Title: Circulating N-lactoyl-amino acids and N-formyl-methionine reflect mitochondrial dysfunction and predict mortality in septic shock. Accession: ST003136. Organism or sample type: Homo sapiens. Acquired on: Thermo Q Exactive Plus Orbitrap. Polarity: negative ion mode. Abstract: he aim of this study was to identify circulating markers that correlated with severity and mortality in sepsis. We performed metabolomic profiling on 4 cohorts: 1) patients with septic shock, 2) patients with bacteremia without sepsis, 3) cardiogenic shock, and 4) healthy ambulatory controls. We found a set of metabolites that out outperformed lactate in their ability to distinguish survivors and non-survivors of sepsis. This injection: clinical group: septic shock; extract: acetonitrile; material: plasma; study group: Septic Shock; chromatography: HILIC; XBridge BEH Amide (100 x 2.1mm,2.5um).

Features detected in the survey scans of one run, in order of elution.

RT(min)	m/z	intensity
2.57	135.030	4.3e4
2.57	180.067	4.3e4
2.57	343.213	4.3e4
2.57	282.252	4.3e4
2.57	128.010	4.2e4
2.57	162.056	3.9e4
2.57	253.217	3.7e4
2.57	208.062	3.2e4
2.59	278.990	7.0e5
2.59	143.071	6.8e5
2.59	279.989	4.7e5
2.59	215.093	3.1e5
2.59	483.062	3.1e5
2.59	170.082	3.0e5
2.59	201.077	3.0e5
2.59	187.061	2.9e5
2.59	127.077	2.6e5
2.59	265.144	2.3e5
2.59	169.051	2.2e5
2.59	152.071	2.1e5
2.59	159.066	2.0e5
2.59	558.988	1.9e5
2.59	229.108	1.8e5
2.59	143.035	1.6e5
2.59	179.038	1.6e5
2.59	185.082	1.5e5
2.59	259.119	1.4e5
2.59	166.051	1.3e5
2.59	429.196	1.2e5
2.59	469.172	1.2e5
2.59	122.976	1.0e5
2.59	100.986	1.0e5
2.59	253.108	9.6e4
2.59	164.978	9.4e4
2.59	166.984	9.0e4
2.59	580.970	8.3e4
2.59	387.182	7.8e4
2.59	526.068	7.8e4
2.59	217.072	7.7e4
2.59	197.082	7.4e4
2.59	312.128	7.2e4
2.59	287.114	7.1e4
2.59	162.023	6.7e4
2.59	161.082	6.6e4
2.59	255.087	6.4e4
2.59	136.040	6.1e4
2.59	271.119	5.7e4
2.59	241.072	5.4e4
2.59	343.149	5.4e4
2.59	123.056	5.2e4
2.59	186.077	5.1e4
2.59	257.114	5.1e4
2.59	179.071	4.9e4
2.59	109.029	4.8e4
2.59	187.007	4.8e4
2.59	197.093	4.5e4
2.59	317.124	4.1e4
2.59	120.012	4.1e4
2.59	171.030	3.6e4
2.61	180.034	9.1e5
2.61	189.113	6.4e5
2.61	391.137	3.5e5
2.61	195.066	3.4e5
2.61	114.936	2.6e5
2.61	173.082	1.9e5
2.61	158.950	1.8e5
2.61	115.945	1.7e5
2.61	161.056	1.4e5
2.61	229.072	8.9e4
2.61	125.900	8.2e4
2.61	114.056	7.5e4
2.61	446.292	7.2e4
2.61	582.967	7.2e4
2.61	344.157	7.0e4
2.61	263.078	7.0e4
2.61	199.007	6.8e4
2.61	407.112	6.6e4
2.61	138.020	5.8e4
2.61	116.035	5.3e4
2.61	497.102	4.8e4
2.63	113.024	8.4e5
2.63	197.068	3.9e5
2.63	448.307	2.2e5
2.63	203.093	2.2e5
2.63	190.994	1.9e5
2.63	92.023	1.9e5
2.63	71.014	1.8e5
2.63	112.004	1.6e5
2.63	203.056	1.2e5
2.63	116.063	1.1e5
2.63	225.077	1.0e5
2.63	137.036	9.7e4
2.63	254.011	7.8e4
2.63	164.002	7.8e4
2.63	216.034	7.0e4
2.63	528.065	5.8e4
2.63	99.926	5.8e4
2.63	204.979	4.7e4
2.63	154.051	4.7e4
2.63	214.955	4.3e4
2.63	214.145	3.4e4
2.65	118.059	6.3e5
2.65	219.124	4.3e5
2.65	131.035	4.1e5
2.65	201.041	1.3e5
2.65	158.046	9.9e4
2.65	183.061	9.2e4
2.65	170.997	6.2e4
2.65	486.062	5.9e4
2.65	184.986	5.8e4
2.65	100.988	5.5e4
2.65	231.051	5.1e4
2.65	86.568	4.8e4
2.65	132.020	4.6e4
2.65	561.157	3.5e4
2.68	213.017	7.2e5
2.68	87.006	6.7e5
2.68	118.041	3.4e5
2.68	219.037	2.9e5
2.68	105.019	1.8e5
2.68	149.046	1.7e5
2.68	218.989	1.6e5
2.68	136.052	1.5e5
2.68	210.044	1.4e5
2.68	318.102	1.3e5
2.68	86.981	1.0e5
2.68	547.203	1.0e5
2.68	221.035	9.3e4
2.68	197.032	9.1e4
2.68	186.934	7.7e4
2.68	154.062	7.5e4
2.68	164.035	6.6e4
2.68	142.062	5.3e4
2.68	501.136	5.3e4
2.68	194.126	4.7e4
2.68	233.155	3.9e4
2.68	553.224	3.8e4
2.70	165.092	1.3e5
2.70	86.970	1.2e5
2.70	777.274	1.2e5
2.70	117.051	9.7e4
2.70	271.077	8.4e4
2.70	307.005	7.6e4
2.70	482.164	6.5e4
2.70	310.015	4.5e4
2.70	221.067	4.1e4
2.70	723.323	3.6e4
2.72	200.017	4.0e5
2.72	126.031	3.2e5
2.72	117.051	1.1e5
2.72	185.068	1.1e5
2.72	98.967	8.3e4
2.72	467.133	7.6e4
2.72	845.283	4.3e4
2.72	92.291	4.3e4
2.72	567.231	4.2e4
2.72	475.183	4.0e4
2.74	739.319	6.0e5
2.74	761.300	4.6e5
2.74	451.159	4.5e5
2.74	193.123	3.1e5
2.74	479.153	2.9e5
2.74	469.081	8.1e4
2.74	221.999	7.6e4
2.74	89.043	5.7e4
2.74	86.983	5.5e4
2.74	260.060	4.7e4
2.74	408.133	3.7e4
2.76	293.055	6.3e5
2.76	432.151	4.3e5
2.76	465.250	3.1e5
2.76	127.001	2.2e5
2.76	125.036	2.1e5
2.76	167.066	1.5e5
2.76	87.000	1.1e5
2.76	125.900	6.4e4
2.76	237.062	5.9e4
2.76	215.991	5.0e4
2.76	125.024	4.7e4
2.76	132.929	4.0e4
2.76	228.028	3.9e4
2.76	135.056	2.9e4
2.78	257.078	5.7e5
2.78	627.241	3.1e5
2.78	227.087	2.0e5
2.78	320.074	1.7e5
2.78	172.022	8.9e4
2.78	90.016	8.7e4
2.78	144.967	8.4e4
2.78	317.099	8.3e4
2.78	203.043	8.1e4
2.78	144.111	6.6e4
2.78	362.084	5.8e4
2.78	206.018	4.8e4
2.80	554.199	6.6e5
2.80	442.122	3.9e5
2.80	265.057	1.7e5
2.80	345.094	1.4e5
2.80	212.981	1.4e5
2.80	349.243	6.1e4
2.80	576.182	5.2e4
2.80	473.167	3.4e4
2.82	169.012	4.4e5
2.82	369.081	2.7e5
2.82	196.048	1.2e5
2.82	454.133	9.9e4
2.82	283.962	9.1e4
2.82	466.253	9.0e4
2.82	763.307	6.1e4
2.82	566.210	5.2e4
2.82	270.154	4.1e4
2.82	268.067	3.5e4
2.82	381.092	3.2e4
2.84	143.108	6.1e5
2.84	151.996	6.0e4
2.84	195.054	4.6e4
2.84	251.077	3.8e4
2.84	104.026	3.5e4
2.84	102.010	3.3e4
2.86	110.036	7.7e5
2.86	178.042	5.3e5
2.86	436.136	4.6e5
2.86	159.078	1.8e5
2.86	125.900	7.8e4
2.86	247.032	6.8e4
2.86	119.068	5.1e4
2.86	163.061	4.9e4
2.86	255.082	3.9e4
2.86	77.015	3.4e4
2.86	416.023	3.3e4
2.86	211.056	3.1e4
2.88	288.049	7.5e5
2.88	548.214	6.9e5
2.88	570.196	4.7e5
2.88	87.014	1.0e5
2.88	304.023	8.8e4
2.88	90.022	8.8e4
2.88	375.106	8.7e4
2.88	300.040	8.6e4
2.88	962.340	7.5e4
2.88	74.025	7.0e4
2.88	141.044	6.4e4
2.88	349.090	5.7e4
2.88	125.024	5.2e4
2.88	203.027	5.0e4
2.88	269.014	4.8e4
2.88	398.047	4.7e4
2.88	130.041	3.5e4
2.88	370.084	3.4e4
2.88	73.017	3.3e4
2.90	87.012	4.4e5
2.90	363.095	4.3e5
2.90	263.029	3.1e5
2.90	86.981	1.4e5
2.90	385.077	1.3e5
2.90	117.059	1.0e5
2.90	87.021	8.2e4
2.90	266.067	8.2e4
2.90	395.065	7.7e4
2.90	185.033	6.4e4
2.90	580.132	5.9e4
2.90	178.031	5.8e4
2.90	263.068	4.2e4
2.90	179.353	4.0e4
2.90	239.060	4.0e4
2.90	489.090	3.1e4
2.92	379.091	9.1e5
2.92	99.009	5.0e5
2.92	277.976	4.1e5
2.92	87.036	1.8e5
2.92	87.020	7.0e4
2.92	960.631	6.6e4
2.92	454.172	5.1e4
2.92	262.039	5.0e4
2.92	176.763	4.6e4
2.92	117.098	4.5e4
2.92	437.050	4.4e4
2.92	90.048	3.6e4
2.92	196.106	3.2e4
2.92	117.063	2.9e4
2.94	128.035	2.7e5
2.94	133.051	1.7e5
2.94	291.059	1.3e5
2.94	440.133	1.2e5
2.94	87.002	9.0e4
2.94	90.010	7.4e4
2.94	771.236	6.9e4
2.94	165.019	3.0e4
2.96	185.040	3.0e5
2.96	84.009	2.3e5
2.96	186.040	1.1e5
2.96	93.035	7.1e4
2.96	164.036	4.7e4
2.96	572.201	2.9e4
2.98	310.031	9.5e4
2.98	369.132	8.5e4
2.98	189.077	4.6e4
2.98	171.986	3.5e4
2.98	120.038	3.2e4
3.00	147.066	1.2e5
3.00	91.040	8.4e4
3.00	561.182	6.8e4
3.00	362.119	6.6e4
3.00	243.039	3.4e4
3.00	461.095	3.2e4
3.00	583.164	3.0e4
3.02	85.030	3.2e5
3.02	284.089	2.4e5
3.02	356.099	2.2e5
3.02	262.033	1.4e5
3.02	282.036	1.1e5
3.02	240.025	9.5e4
3.02	360.109	7.7e4
3.02	390.120	6.7e4
3.02	125.025	6.0e4
3.02	460.147	6.0e4
3.02	463.148	5.9e4
3.02	216.007	5.6e4
3.02	550.220	5.4e4
3.02	586.170	5.2e4
3.02	382.091	5.1e4
3.02	963.344	5.0e4
3.02	97.066	4.0e4
3.02	573.196	3.9e4
3.02	364.053	3.9e4
3.02	148.983	3.0e4
3.02	381.098	3.0e4
3.02	95.980	3.0e4
3.04	131.071	4.0e5
3.04	260.054	2.6e5
3.04	401.073	9.9e4
3.04	158.082	5.8e4
3.04	341.110	5.5e4
3.04	344.157	4.8e4
3.04	462.115	4.0e4
3.04	187.072	3.8e4
3.04	592.178	3.7e4
3.04	547.203	3.4e4
3.04	239.060	3.4e4
3.04	156.999	3.3e4
3.06	200.033	7.0e5
3.06	161.046	3.3e5
3.06	261.075	7.9e4
3.06	143.021	3.9e4
3.08	177.041	2.5e5
3.08	216.034	1.4e5
3.08	135.012	8.9e4
3.08	392.060	6.3e4
3.10	422.121	3.2e5
3.10	336.072	1.0e5
3.10	236.971	3.3e4
3.10	241.218	2.9e4
3.12	73.030	5.4e5
3.12	427.114	4.0e5
3.12	807.523	2.3e5
3.12	124.002	2.1e5
3.12	195.087	1.8e5
3.12	428.106	1.2e5
3.12	306.058	1.1e5
3.12	251.984	1.1e5
3.12	159.103	9.3e4
3.12	297.051	7.1e4
3.12	571.396	6.8e4
3.12	120.057	4.1e4
3.12	295.808	3.2e4
3.12	108.020	3.1e4
3.14	176.038	2.0e5
3.14	613.225	1.4e5
3.14	119.947	1.3e5
3.14	202.072	1.1e5
3.14	135.066	6.1e4
3.14	186.056	5.7e4
3.16	213.017	5.7e5
3.16	197.808	2.4e5
3.16	215.014	2.0e5
3.16	195.811	1.5e5
3.16	304.003	1.4e5
3.16	201.027	1.4e5
3.16	181.059	7.3e4
3.16	303.083	5.8e4
3.16	94.005	3.8e4
3.18	250.949	3.9e5
3.18	290.919	3.6e5
3.18	269.151	3.6e5
3.18	783.479	3.1e5
3.18	252.946	2.3e5
3.18	158.871	1.5e5
3.18	136.028	1.3e5
3.18	137.892	1.2e5
3.18	337.041	9.8e4
3.18	220.065	8.6e4
3.18	192.990	8.5e4
3.18	302.899	7.6e4
3.18	134.047	6.4e4
3.18	162.866	6.3e4
3.18	317.066	6.0e4
3.20	246.044	8.3e5
3.20	154.881	4.0e5
3.20	111.020	3.7e5
3.20	149.987	2.3e5
